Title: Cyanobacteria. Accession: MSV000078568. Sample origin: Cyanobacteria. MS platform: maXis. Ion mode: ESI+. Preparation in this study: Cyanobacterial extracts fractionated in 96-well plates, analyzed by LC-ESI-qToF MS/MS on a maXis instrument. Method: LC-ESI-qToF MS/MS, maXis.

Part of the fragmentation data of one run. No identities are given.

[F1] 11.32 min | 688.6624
103.1062 <108>; 130.0540 <115>; 159.0457 <126>; 216.2167 <121>; 249.2634 <113>; 250.2732 <100>; 277.3094 <131>; 279.3209 <118>; 312.0729 <128>; 315.3412 <155>; 317.9836 <139>; 319.3802 <108>; 362.4410 <110>; 429.4922 <115>; 431.1133 <108>; 467.0565 <142>; 481.1336 <105>; 489.6591 <173>; 549.1456 <105>; 557.0355 <118>; 568.5464 <100>; 598.8953 <102>; 680.0325 <118>; 683.8323 <105>; 685.7617 <999>; 685.8472 <184>; 686.7641 <530>; 686.9883 <294>

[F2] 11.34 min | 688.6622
87.0511 <132>; 140.1778 <138>; 163.0188 <120>; 163.8076 <132>; 173.1758 <108>; 175.2225 <120>; 227.0573 <161>; 231.2450 <138>; 249.2681 <240>; 277.3138 <495>; 295.2891 <123>; 352.9695 <158>; 361.4440 <141>; 363.0898 <111>; 377.4491 <114>; 389.3954 <152>; 393.4399 <117>; 421.1027 <114>; 448.2404 <135>; 493.5791 <108>; 533.6079 <126>; 585.4302 <117>; 621.2115 <117>; 625.6050 <132>; 685.7681 <861>; 685.9471 <123>; 686.7697 <999>; 686.9886 <480>

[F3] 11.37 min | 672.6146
130.0489 <74>; 201.0499 <78>; 227.0597 <123>; 267.2193 <79>; 300.1974 <81>; 319.3558 <71>; 335.3526 <93>; 363.1051 <131>; 402.1224 <88>; 447.5075 <90>; 448.5229 <71>; 488.5725 <71>; 613.8511 <74>; 616.8286 <71>; 627.2343 <71>; 634.7446 <78>; 636.7070 <71>; 640.7437 <242>; 643.2483 <74>; 669.0837 <73>; 669.2433 <71>; 669.7898 <999>; 670.2902 <885>; 670.4128 <78>; 670.4540 <85>; 670.6514 <74>; 670.7926 <586>; 670.9258 <85>

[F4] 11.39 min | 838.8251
159.0463 <124>; 173.1627 <165>; 200.2378 <121>; 215.0740 <157>; 227.0613 <819>; 229.0676 <177>; 235.2334 <124>; 243.1250 <165>; 363.1013 <154>; 406.3928 <139>; 431.1215 <251>; 499.1432 <204>; 538.1929 <142>; 567.1602 <999>; 585.0593 <130>; 585.7217 <136>; 628.9103 <130>; 636.1798 <284>; 637.4001 <139>; 654.9326 <124>; 703.2130 <281>; 704.2004 <154>; 706.9597 <201>; 771.2233 <325>; 834.0186 <124>; 836.0381 <204>; 837.0234 <310>; 837.0886 <180>

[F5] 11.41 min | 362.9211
91.0198 <41>; 130.0451 <52>; 149.0992 <61>; 158.8698 <48>; 159.0414 <718>; 173.1811 <57>; 187.1252 <47>; 195.1886 <48>; 227.0614 <999>; 227.1346 <66>; 228.0626 <49>; 251.0016 <44>; 251.2130 <38>; 252.9953 <42>; 261.2656 <40>; 263.3321 <41>; 293.1348 <38>; 295.0977 <39>; 295.1524 <49>; 295.2174 <41>; 315.3735 <39>; 323.3918 <43>; 329.3360 <51>; 329.3830 <55>; 360.4277 <29>; 361.3298 <150>; 361.3730 <77>; 361.4005 <64>

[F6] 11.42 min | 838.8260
175.0355 <119>; 210.0679 <133>; 215.0771 <231>; 227.0621 <999>; 228.0629 <212>; 249.2670 <116>; 256.0506 <138>; 313.3266 <121>; 323.3596 <121>; 334.4165 <161>; 352.4313 <121>; 363.1056 <333>; 371.3443 <116>; 381.0933 <116>; 431.1290 <234>; 499.1482 <121>; 499.4563 <138>; 567.1595 <186>; 598.9282 <361>; 599.9136 <130>; 635.1848 <260>; 672.9474 <169>; 673.9702 <130>; 703.2142 <409>; 707.9750 <113>; 791.0637 <113>; 797.1837 <113>; 837.0463 <223>

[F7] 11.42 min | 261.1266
50.9017 <866>; 85.8665 <666>; 133.1667 <699>; 175.1777 <699>; 179.0694 <899>; 181.0701 <816>; 187.1797 <999>; 259.1528 <916>; 259.2810 <782>

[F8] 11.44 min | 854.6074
89.9763 <29>; 107.0979 <27>; 163.1560 <28>; 215.0738 <53>; 217.0697 <43>; 227.0602 <91>; 229.0676 <28>; 243.1165 <27>; 245.1219 <31>; 311.0613 <27>; 312.0873 <33>; 363.1036 <62>; 406.4247 <33>; 438.7372 <35>; 466.7516 <33>; 494.7028 <33>; 499.1456 <30>; 610.9207 <110>; 611.9212 <69>; 638.9616 <33>; 639.9633 <46>; 651.1682 <32>; 672.9489 <30>; 715.6509 <28>; 718.9758 <43>; 743.7179 <35>; 852.0005 <42>; 853.0355 <999>

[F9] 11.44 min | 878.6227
146.1362 <287>; 159.0406 <236>; 215.0727 <451>; 217.0772 <486>; 227.0611 <999>; 228.0612 <615>; 243.1178 <523>; 295.0770 <225>; 361.4416 <246>; 363.0935 <246>; 457.9005 <236>; 511.0218 <241>; 518.8407 <282>; 520.7513 <251>; 539.5281 <236>; 615.6620 <236>; 636.9507 <425>; 637.9507 <502>; 664.9844 <302>; 669.9022 <266>; 695.1124 <282>; 741.1879 <236>; 762.8721 <241>; 781.3459 <236>; 844.5057 <251>; 876.0281 <246>; 876.0950 <241>; 877.0522 <271>

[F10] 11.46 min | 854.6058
134.1609 <38>; 136.1181 <62>; 157.1558 <41>; 215.0726 <88>; 216.0863 <43>; 217.0286 <38>; 217.0698 <74>; 227.0632 <55>; 243.1215 <46>; 244.1258 <46>; 334.2417 <37>; 345.2263 <39>; 380.0991 <39>; 419.4332 <40>; 505.1712 <42>; 572.6033 <38>; 584.1636 <62>; 610.9234 <257>; 611.9230 <37>; 612.0179 <55>; 638.9622 <86>; 639.9825 <38>; 641.9750 <40>; 648.2308 <38>; 718.9811 <63>; 719.9949 <62>; 852.0145 <65>; 853.0355 <999>

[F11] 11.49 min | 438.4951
165.0891 <461>; 186.9809 <403>; 209.2608 <355>; 233.0071 <355>; 290.3026 <451>; 296.2683 <375>; 301.2088 <375>; 371.3478 <999>; 372.0006 <375>; 373.4110 <346>; 391.3895 <355>

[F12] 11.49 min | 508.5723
276.2956 <604>; 355.2921 <430>; 371.3362 <395>; 390.3624 <627>; 394.2261 <453>; 404.4170 <407>; 439.3694 <999>; 443.4490 <430>; 459.4355 <418>; 469.4997 <465>; 469.5601 <465>; 475.5184 <616>; 487.6886 <476>; 505.5426 <430>; 505.5814 <325>

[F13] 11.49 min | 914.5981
159.0387 <375>; 227.0612 <721>; 363.1025 <352>; 465.4585 <363>; 503.4850 <954>; 539.4683 <443>; 540.4722 <335>; 545.5082 <386>; 557.4878 <346>; 565.5172 <585>; 577.5526 <375>; 578.5638 <999>; 579.5811 <426>; 607.5525 <505>; 625.5671 <448>; 635.6151 <517>; 636.6255 <749>; 637.6334 <420>; 638.6372 <341>; 816.9580 <505>; 832.9487 <653>; 858.0035 <358>; 859.9531 <625>; 873.9709 <534>; 901.9915 <829>; 902.9865 <556>; 911.9691 <414>; 912.9670 <874>

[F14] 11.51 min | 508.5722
206.1937 <801>; 227.0610 <417>; 276.2954 <450>; 371.3456 <846>; 426.6509 <450>; 439.3457 <340>; 469.5660 <999>; 471.9784 <604>; 475.0234 <450>; 479.1451 <384>; 488.0620 <560>; 493.5567 <615>; 505.5573 <571>; 505.6513 <351>; 506.5814 <461>; 506.7584 <384>

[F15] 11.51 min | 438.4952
159.0429 <533>; 217.2074 <506>; 221.1859 <466>; 229.0735 <466>; 312.1115 <506>; 316.0236 <480>; 321.0190 <520>; 333.3941 <533>; 371.1984 <466>; 371.3413 <999>; 403.4245 <520>; 435.4868 <480>; 436.4386 <586>

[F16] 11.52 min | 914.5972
227.0570 <338>; 261.2493 <286>; 274.1192 <267>; 371.3825 <267>; 503.4881 <328>; 504.4835 <286>; 507.5161 <296>; 522.8443 <394>; 533.5067 <328>; 538.5068 <277>; 565.5242 <352>; 577.5582 <502>; 578.5646 <291>; 579.5745 <619>; 591.5386 <422>; 606.5667 <309>; 635.6144 <361>; 636.6191 <764>; 637.6323 <436>; 815.9446 <380>; 832.9479 <582>; 833.9457 <272>; 859.9669 <385>; 902.9715 <328>; 911.9601 <999>; 912.0037 <408>; 912.9797 <516>; 913.0279 <277>

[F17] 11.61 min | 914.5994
159.0394 <111>; 227.0626 <191>; 263.2563 <146>; 491.4697 <111>; 503.4802 <153>; 504.4879 <139>; 506.5217 <119>; 520.5280 <109>; 549.5367 <112>; 550.5382 <156>; 576.5513 <143>; 577.5587 <348>; 578.5651 <393>; 579.5763 <239>; 591.5356 <129>; 605.5759 <272>; 606.5773 <235>; 635.6147 <292>; 636.6254 <999>; 637.6271 <529>; 638.6316 <121>; 798.9438 <109>; 832.9489 <153>; 856.9799 <118>; 885.0116 <166>; 911.0739 <129>; 912.9630 <143>; 913.0810 <116>

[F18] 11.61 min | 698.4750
146.9655 <160>; 227.0610 <999>; 270.0971 <163>; 287.1402 <174>; 287.2279 <146>; 305.3340 <219>; 363.1038 <343>; 388.9715 <226>; 417.4869 <135>; 425.3407 <142>; 431.1206 <382>; 431.1654 <170>; 469.7715 <149>; 499.1740 <229>; 565.4145 <160>; 567.1567 <444>; 632.7403 <142>; 635.1828 <257>; 655.8400 <167>; 666.0135 <139>; 678.9597 <142>; 679.9715 <170>; 685.0835 <208>; 691.5488 <146>; 695.2685 <163>; 695.8531 <160>; 696.3422 <142>; 696.9720 <298>

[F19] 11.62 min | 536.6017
111.0646 <806>; 134.0918 <613>; 184.9776 <754>; 206.8462 <824>; 212.2442 <719>; 242.2459 <859>; 304.8577 <999>; 344.3209 <789>; 408.9813 <648>; 431.5003 <666>; 452.6936 <684>; 453.4012 <911>; 453.9962 <771>; 465.1579 <666>; 492.7825 <421>; 496.4802 <648>; 505.0192 <736>; 506.8325 <946>; 520.8449 <456>; 533.5622 <824>; 533.8309 <438>; 534.0911 <701>; 534.8129 <543>

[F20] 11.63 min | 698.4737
159.0400 <192>; 162.1657 <133>; 227.0603 <999>; 237.8046 <131>; 287.2543 <133>; 324.7169 <149>; 363.1028 <421>; 373.4180 <147>; 431.1241 <943>; 462.6616 <163>; 493.1273 <131>; 499.1483 <202>; 522.8560 <125>; 567.1606 <586>; 632.9542 <133>; 669.6798 <139>; 669.7909 <224>; 670.2971 <133>; 680.8060 <133>; 684.7903 <181>; 694.8089 <165>; 695.4736 <147>; 695.9727 <131>; 696.2770 <152>; 696.3395 <288>; 696.3886 <165>; 696.8550 <176>; 696.9710 <400>

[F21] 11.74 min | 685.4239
105.0704 <232>; 136.0597 <254>; 141.0538 <265>; 158.9765 <243>; 161.1110 <288>; 162.9450 <243>; 199.0360 <243>; 214.1479 <248>; 226.9514 <999>; 231.1944 <243>; 244.1767 <299>; 249.1433 <390>; 253.8804 <311>; 264.2728 <248>; 282.6953 <232>; 301.2080 <260>; 313.2065 <226>; 386.1936 <277>; 414.2656 <226>; 423.0200 <237>; 447.9140 <237>; 453.4019 <248>; 513.7520 <243>; 555.4885 <271>; 584.4780 <248>; 618.6071 <237>; 682.7084 <243>; 683.4338 <649>

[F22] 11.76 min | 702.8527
120.8744 <52>; 120.9904 <56>; 152.9099 <51>; 158.9649 <235>; 226.9499 <585>; 294.9428 <130>; 345.2048 <78>; 362.9248 <253>; 364.1853 <56>; 430.9143 <999>; 431.9224 <91>; 433.9196 <54>; 466.5331 <78>; 498.9006 <272>; 516.8962 <59>; 566.8868 <218>; 567.8889 <66>; 634.8612 <111>; 669.4677 <89>; 669.9531 <80>; 698.4998 <85>; 698.9847 <195>; 699.4889 <313>; 699.6026 <52>; 699.9968 <105>; 700.0580 <54>; 700.6617 <85>; 702.8621 <57>

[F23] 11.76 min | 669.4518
117.0865 <172>; 143.0247 <220>; 158.9669 <388>; 191.1284 <190>; 226.9512 <827>; 249.1462 <198>; 263.0625 <215>; 265.0934 <172>; 293.2040 <202>; 340.1674 <207>; 359.2309 <198>; 362.9281 <431>; 381.2428 <194>; 395.9020 <215>; 397.2931 <172>; 430.9179 <599>; 437.1898 <172>; 543.6851 <220>; 599.3612 <207>; 634.8533 <185>; 637.8403 <181>; 661.4410 <177>; 665.9271 <202>; 666.7284 <181>; 666.8158 <289>; 667.4132 <263>; 667.5405 <198>; 669.4597 <999>

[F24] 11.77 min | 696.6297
222.9233 <602>; 223.1640 <602>; 226.9474 <999>; 231.1905 <626>; 243.9466 <530>; 250.1367 <590>; 268.2979 <481>; 279.1595 <518>; 282.2805 <530>; 288.1216 <530>; 288.9464 <518>; 309.2778 <481>; 311.2901 <566>; 315.1996 <541>; 331.7415 <566>; 399.2750 <530>; 430.9073 <530>; 441.2422 <541>; 496.8871 <674>; 624.0836 <566>; 630.6333 <722>; 632.6390 <481>; 642.6392 <505>; 651.4474 <530>; 676.6363 <518>; 692.4666 <855>; 694.4368 <505>; 696.6306 <614>

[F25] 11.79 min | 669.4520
158.9602 <240>; 215.1160 <253>; 226.9532 <900>; 258.2720 <296>; 280.2547 <253>; 286.7484 <308>; 292.0433 <265>; 341.2291 <364>; 362.9220 <549>; 374.2242 <247>; 377.3671 <265>; 430.9159 <999>; 463.8906 <253>; 498.9124 <321>; 528.8325 <277>; 552.6967 <271>; 562.8392 <352>; 567.0301 <314>; 576.3516 <247>; 580.6451 <308>; 605.3925 <247>; 605.9030 <352>; 614.9351 <240>; 640.4367 <277>; 650.4169 <253>; 665.5546 <240>; 667.3996 <327>; 667.5177 <370>

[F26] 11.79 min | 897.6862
158.9644 <399>; 374.4154 <198>; 430.9135 <212>; 459.2150 <392>; 460.2207 <305>; 466.5362 <281>; 492.2505 <219>; 503.2436 <225>; 505.2163 <236>; 519.2390 <270>; 520.2504 <999>; 548.2819 <232>; 565.2761 <253>; 575.2645 <943>; 591.2608 <212>; 594.2761 <205>; 606.2844 <506>; 607.2382 <239>; 625.3096 <340>; 661.2990 <652>; 666.6722 <284>; 870.5111 <225>; 883.5260 <395>; 885.5598 <243>; 886.5447 <284>; 894.6616 <232>; 895.6550 <208>; 897.6954 <413>

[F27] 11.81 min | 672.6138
159.0469 <35>; 198.0265 <45>; 227.0077 <54>; 232.1581 <46>; 237.2011 <35>; 266.0165 <35>; 303.2737 <43>; 311.3578 <35>; 314.0327 <43>; 328.2380 <34>; 337.0005 <35>; 380.9537 <38>; 444.3976 <36>; 447.4784 <37>; 460.8690 <49>; 499.0197 <49>; 509.6791 <39>; 538.0295 <35>; 578.9537 <38>; 616.8561 <38>; 630.6851 <35>; 668.8022 <36>; 669.6186 <150>; 670.1294 <112>; 670.5928 <69>; 670.6351 <108>; 670.7708 <999>; 670.8746 <51>

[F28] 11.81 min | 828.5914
99.0258 <56>; 136.0818 <103>; 217.0193 <127>; 225.1637 <53>; 227.0031 <109>; 236.0408 <72>; 239.2532 <59>; 245.0573 <88>; 317.2930 <53>; 320.9766 <53>; 337.0151 <53>; 393.4270 <61>; 437.2435 <53>; 458.9525 <53>; 555.3828 <64>; 584.7505 <135>; 585.7604 <60>; 612.7928 <58>; 613.7781 <61>; 639.0047 <63>; 673.7888 <53>; 799.1877 <53>; 825.6732 <61>; 825.8221 <57>; 826.8015 <999>; 826.9107 <74>; 826.9376 <88>; 826.9525 <97>

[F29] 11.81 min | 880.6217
107.9944 <90>; 136.0872 <73>; 146.1057 <140>; 147.1517 <61>; 159.0031 <62>; 176.0027 <59>; 215.0237 <102>; 223.2594 <59>; 227.0059 <135>; 237.0540 <66>; 243.0611 <90>; 363.0191 <62>; 422.2869 <61>; 439.2560 <61>; 579.5428 <61>; 598.6577 <61>; 636.7932 <137>; 637.8005 <116>; 638.8057 <97>; 647.7941 <77>; 700.1580 <72>; 782.9203 <61>; 844.3199 <65>; 844.8231 <65>; 876.9377 <62>; 877.8278 <83>; 878.8481 <999>; 879.0342 <61>

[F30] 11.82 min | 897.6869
111.1529 <146>; 216.9786 <212>; 221.1617 <146>; 227.0028 <214>; 369.3389 <151>; 460.3387 <187>; 503.3634 <159>; 515.3655 <220>; 519.3676 <257>; 520.3738 <494>; 547.4170 <172>; 548.4085 <192>; 575.3958 <596>; 581.4898 <164>; 591.3955 <189>; 593.4133 <184>; 601.4189 <154>; 606.4277 <999>; 624.4438 <267>; 625.4473 <278>; 661.4580 <454>; 823.7260 <172>; 851.8666 <159>; 853.7149 <207>; 883.7589 <184>; 885.7599 <204>; 894.8450 <164>; 895.7724 <166>

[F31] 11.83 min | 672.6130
130.0471 <35>; 159.0372 <31>; 177.1827 <38>; 199.1713 <29>; 201.0692 <33>; 227.0638 <50>; 235.2483 <28>; 287.2910 <32>; 374.4109 <32>; 402.1296 <39>; 418.5033 <31>; 431.1129 <39>; 499.1260 <31>; 521.0504 <32>; 539.1898 <33>; 565.6357 <29>; 567.1469 <32>; 636.7157 <37>; 642.0964 <35>; 642.7422 <31>; 657.3126 <31>; 661.8846 <35>; 669.7858 <53>; 669.9236 <35>; 670.2859 <178>; 670.7038 <35>; 670.7850 <45>; 670.9318 <999>

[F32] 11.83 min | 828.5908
121.1627 <57>; 159.0383 <84>; 215.0737 <121>; 217.0741 <92>; 217.0979 <46>; 227.0606 <112>; 245.1189 <66>; 265.2991 <52>; 271.2722 <46>; 289.0553 <46>; 363.0968 <66>; 466.7654 <45>; 487.5688 <47>; 537.8041 <47>; 554.5041 <57>; 584.8875 <153>; 585.8950 <62>; 586.8870 <57>; 595.1693 <46>; 612.9362 <48>; 613.9306 <80>; 614.9635 <85>; 809.1979 <48>; 825.1465 <51>; 826.0591 <73>; 826.8640 <54>; 826.9996 <999>; 827.0830 <56>

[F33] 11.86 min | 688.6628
105.0939 <404>; 185.1685 <200>; 208.1897 <200>; 216.9705 <208>; 227.0049 <329>; 227.1789 <200>; 228.0106 <254>; 230.9806 <183>; 249.2063 <999>; 250.2105 <341>; 277.2450 <208>; 361.3737 <216>; 363.0095 <212>; 391.9727 <212>; 441.9352 <208>; 446.4362 <191>; 499.0307 <279>; 522.7219 <179>; 555.4642 <187>; 603.0406 <212>; 622.1090 <183>; 622.5410 <187>; 628.7839 <196>; 630.7619 <258>; 684.5954 <187>; 685.6018 <558>; 686.6011 <379>; 687.1287 <187>

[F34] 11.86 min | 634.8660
125.0933 <93>; 145.1358 <107>; 158.9168 <97>; 159.0016 <692>; 227.0060 <999>; 229.0095 <85>; 235.1860 <97>; 279.2774 <91>; 303.2330 <95>; 333.3213 <79>; 345.2850 <117>; 347.2578 <83>; 363.0121 <554>; 367.1248 <93>; 377.4008 <93>; 431.0194 <851>; 480.6869 <79>; 482.6686 <79>; 497.5008 <81>; 499.0185 <289>; 544.4117 <81>; 550.7832 <89>; 554.5170 <87>; 569.4496 <123>; 577.5195 <89>; 577.6630 <89>; 599.5461 <89>; 631.5970 <160>

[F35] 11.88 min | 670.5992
159.0025 <196>; 227.0060 <999>; 232.9600 <182>; 233.1767 <247>; 235.1860 <182>; 247.1875 <322>; 252.9440 <177>; 266.0630 <233>; 295.0163 <196>; 305.2847 <224>; 329.3216 <247>; 331.3293 <229>; 363.0173 <191>; 399.3562 <187>; 431.0248 <182>; 454.4663 <187>; 478.9690 <177>; 486.5300 <219>; 497.2105 <229>; 590.6758 <187>; 600.7064 <182>; 616.7985 <219>; 635.0228 <177>; 636.0515 <201>; 654.7749 <187>; 660.5938 <243>; 667.5605 <527>; 667.8700 <205>

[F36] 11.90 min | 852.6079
131.1166 <268>; 136.0926 <289>; 150.1269 <322>; 158.9984 <246>; 164.1256 <300>; 215.0260 <502>; 217.0229 <819>; 225.0446 <246>; 227.0035 <792>; 228.0283 <328>; 305.2460 <257>; 314.3506 <262>; 330.3947 <262>; 363.0133 <273>; 417.2514 <251>; 513.3801 <289>; 567.0214 <257>; 567.5747 <278>; 584.0275 <339>; 610.7760 <999>; 611.7772 <650>; 638.8157 <470>; 639.8222 <475>; 716.5430 <284>; 725.1625 <300>; 785.7753 <278>; 814.7711 <257>; 850.9850 <295>

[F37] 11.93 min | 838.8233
158.9629 <251>; 216.9674 <121>; 225.1902 <95>; 226.9520 <999>; 227.9559 <95>; 239.2418 <97>; 280.2012 <97>; 294.9387 <130>; 308.3265 <123>; 362.9187 <206>; 430.9106 <510>; 431.9258 <119>; 498.9052 <107>; 563.0135 <117>; 566.8894 <483>; 567.8878 <111>; 600.6285 <105>; 628.1368 <99>; 634.8668 <284>; 635.8706 <117>; 702.8685 <372>; 706.6211 <201>; 759.0887 <99>; 770.8502 <115>; 835.5869 <93>; 835.6961 <93>; 836.6257 <107>; 836.7385 <199>

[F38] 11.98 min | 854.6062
109.1023 <23>; 151.0719 <22>; 158.9590 <32>; 164.0847 <23>; 226.9496 <105>; 227.9530 <26>; 243.0030 <43>; 243.9442 <38>; 244.9978 <50>; 270.9756 <24>; 362.9271 <44>; 430.9117 <27>; 466.5349 <30>; 467.5656 <23>; 536.3446 <23>; 566.8828 <28>; 610.6234 <74>; 611.6240 <39>; 612.6310 <30>; 638.6573 <34>; 650.5623 <23>; 718.5897 <29>; 718.6115 <23>; 762.7597 <26>; 851.5991 <59>; 851.7284 <26>; 852.6180 <616>; 854.6169 <999>

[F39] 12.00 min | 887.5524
226.9513 <47>; 263.1265 <35>; 294.9413 <40>; 430.9111 <45>; 459.2151 <96>; 473.2327 <111>; 474.2363 <63>; 487.2454 <40>; 488.2529 <65>; 489.2569 <38>; 515.2408 <353>; 516.2465 <129>; 519.2396 <65>; 520.2297 <44>; 532.2339 <31>; 547.2672 <55>; 575.2635 <495>; 576.2670 <236>; 577.2784 <51>; 593.2780 <50>; 611.2594 <36>; 825.5245 <38>; 869.5488 <92>; 870.5698 <35>; 871.5510 <31>; 885.5485 <363>; 885.6776 <51>; 887.5638 <999>

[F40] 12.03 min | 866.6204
116.9704 <365>; 164.1245 <492>; 217.0197 <333>; 227.0070 <999>; 230.9829 <317>; 269.0313 <325>; 279.2600 <388>; 288.2686 <388>; 291.2195 <349>; 293.2030 <357>; 329.2954 <341>; 343.2921 <333>; 363.0181 <769>; 426.0253 <436>; 431.0135 <777>; 466.6812 <333>; 468.3854 <325>; 476.0016 <380>; 499.0224 <404>; 500.0197 <317>; 504.5785 <349>; 539.5126 <317>; 673.6545 <357>; 729.1923 <333>; 734.9976 <317>; 769.7496 <523>; 801.8908 <587>; 842.4703 <325>

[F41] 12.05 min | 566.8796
90.9996 <44>; 159.0011 <403>; 161.0060 <70>; 189.0232 <57>; 189.1327 <52>; 227.0077 <739>; 243.1577 <56>; 259.7632 <63>; 295.0099 <229>; 296.0084 <47>; 305.2406 <44>; 332.1046 <58>; 363.0151 <999>; 364.0220 <70>; 429.9046 <54>; 431.0195 <710>; 432.0196 <90>; 464.4315 <51>; 466.6558 <85>; 499.0244 <60>; 499.4909 <46>; 554.2538 <50>; 563.4869 <56>; 563.5562 <46>; 564.7485 <129>; 564.9131 <47>; 564.9793 <48>; 565.3248 <53>

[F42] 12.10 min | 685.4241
143.1057 <22>; 226.9522 <89>; 228.8182 <23>; 229.1675 <31>; 248.1702 <27>; 249.1424 <26>; 314.1792 <26>; 343.2316 <22>; 357.1555 <29>; 361.2705 <34>; 362.9293 <47>; 376.8528 <24>; 405.2980 <27>; 429.0829 <26>; 459.2982 <22>; 480.8402 <24>; 490.4358 <22>; 503.4518 <22>; 527.7480 <23>; 650.4012 <29>; 666.6380 <35>; 681.5577 <23>; 682.6254 <32>; 683.2836 <32>; 683.4247 <45>; 683.5252 <29>; 683.6426 <30>; 685.4342 <999>

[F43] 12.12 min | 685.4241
180.1053 <352>; 181.1270 <273>; 208.9236 <329>; 216.9265 <318>; 226.9543 <569>; 249.1439 <391>; 287.1597 <296>; 313.1854 <257>; 336.9341 <284>; 361.2719 <284>; 363.2896 <301>; 366.9249 <296>; 405.3142 <268>; 489.4197 <379>; 515.2823 <273>; 515.7523 <262>; 518.3950 <279>; 562.4189 <251>; 571.0604 <257>; 578.3310 <296>; 616.5636 <329>; 664.4514 <284>; 665.4640 <313>; 673.3531 <279>; 680.8827 <257>; 682.8990 <251>; 683.4378 <999>; 683.6334 <525>

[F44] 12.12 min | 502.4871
156.8578 <513>; 184.8853 <555>; 184.9042 <707>; 226.9515 <999>; 227.9527 <527>; 235.1249 <707>; 243.9373 <569>; 249.1620 <638>; 294.9344 <666>; 296.9405 <680>; 316.1508 <555>; 327.3665 <569>; 340.3510 <902>; 362.9445 <611>; 363.9227 <541>; 388.8622 <555>; 411.3382 <555>; 429.9368 <486>; 437.2442 <555>; 438.2430 <569>; 438.2876 <749>; 457.2842 <638>; 457.3641 <486>; 460.2884 <555>; 498.5121 <569>; 499.3459 <680>; 499.4366 <486>; 500.5210 <874>

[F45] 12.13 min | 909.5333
146.0717 <89>; 158.9626 <207>; 226.9512 <542>; 362.9239 <140>; 430.9163 <100>; 517.2466 <93>; 539.2364 <137>; 540.2336 <96>; 547.2709 <115>; 548.2689 <139>; 574.2416 <93>; 575.2688 <136>; 576.2673 <393>; 577.2674 <380>; 579.2869 <114>; 602.2783 <106>; 633.2265 <167>; 634.8833 <92>; 662.2997 <168>; 663.3087 <165>; 664.3077 <140>; 770.8527 <135>; 838.8349 <93>; 905.5709 <999>; 906.5747 <482>; 906.6442 <587>; 907.5598 <132>; 907.6558 <506>

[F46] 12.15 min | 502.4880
92.9816 <79>; 226.9483 <234>; 227.9573 <92>; 252.8762 <81>; 278.1895 <131>; 295.9434 <79>; 297.0159 <90>; 301.8992 <79>; 322.8667 <105>; 362.9328 <72>; 363.9284 <79>; 388.8528 <92>; 421.7971 <83>; 436.9886 <88>; 437.1675 <81>; 437.2357 <75>; 439.0253 <112>; 499.3463 <94>; 500.5195 <180>; 502.4953 <999>

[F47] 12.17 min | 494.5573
158.9631 <999>; 185.8903 <377>; 218.8797 <295>; 226.9516 <761>; 235.1376 <336>; 242.8007 <344>; 257.8049 <319>; 260.0497 <286>; 288.9207 <360>; 305.2066 <377>; 307.9000 <303>; 340.2256 <286>; 362.9205 <590>; 384.3884 <401>; 436.4183 <311>; 449.1863 <327>; 457.0103 <385>; 458.4281 <360>; 468.3453 <385>; 489.8185 <327>; 492.5469 <360>

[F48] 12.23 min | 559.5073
135.0039 <454>; 148.9452 <597>; 158.9677 <506>; 216.9247 <558>; 217.1182 <999>; 226.9689 <636>; 253.0706 <648>; 265.1403 <506>; 282.2787 <467>; 319.1460 <467>; 352.9016 <545>; 354.9457 <687>; 357.1500 <558>; 380.0063 <558>; 448.7296 <571>; 455.2792 <506>; 490.3064 <467>; 495.2587 <480>; 501.0775 <545>; 512.9792 <571>; 518.3932 <610>; 524.3738 <584>; 526.3164 <584>; 556.3407 <480>; 556.5956 <545>; 557.2282 <532>; 557.3652 <610>; 557.4456 <571>

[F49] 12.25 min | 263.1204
129.9869 <66>; 135.0682 <77>; 179.0815 <66>; 187.0567 <87>; 187.0812 <77>; 219.8472 <58>; 239.8414 <41>; 248.1268 <56>; 260.2912 <62>; 261.0817 <94>; 261.1317 <999>

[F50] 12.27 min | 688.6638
177.0492 <26>; 178.1552 <23>; 217.9207 <23>; 226.9480 <43>; 227.9516 <22>; 245.1255 <23>; 249.1443 <44>; 270.9835 <25>; 278.1788 <22>; 290.1478 <25>; 333.2594 <24>; 430.9171 <23>; 465.2018 <29>; 466.5377 <38>; 467.5182 <24>; 487.9391 <24>; 489.4322 <24>; 506.2320 <23>; 556.9045 <25>; 651.4153 <25>; 677.6703 <27>; 685.4320 <328>; 686.4387 <195>; 686.5898 <26>; 686.6407 <42>; 686.9422 <29>; 687.1215 <28>; 688.6724 <999>

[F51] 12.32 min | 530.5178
130.9940 <117>; 158.9632 <216>; 171.0587 <82>; 203.0998 <93>; 226.9523 <999>; 228.9572 <97>; 249.1404 <93>; 249.1938 <97>; 254.2869 <95>; 265.9565 <82>; 269.3001 <90>; 293.1773 <104>; 298.9092 <88>; 326.9459 <82>; 348.0050 <79>; 352.8031 <86>; 353.0984 <101>; 355.2107 <79>; 362.9294 <128>; 394.2375 <90>; 415.2796 <77>; 419.1779 <93>; 430.9099 <84>; 495.8328 <82>; 498.9219 <90>; 527.4337 <93>; 528.4397 <90>; 528.5452 <346>
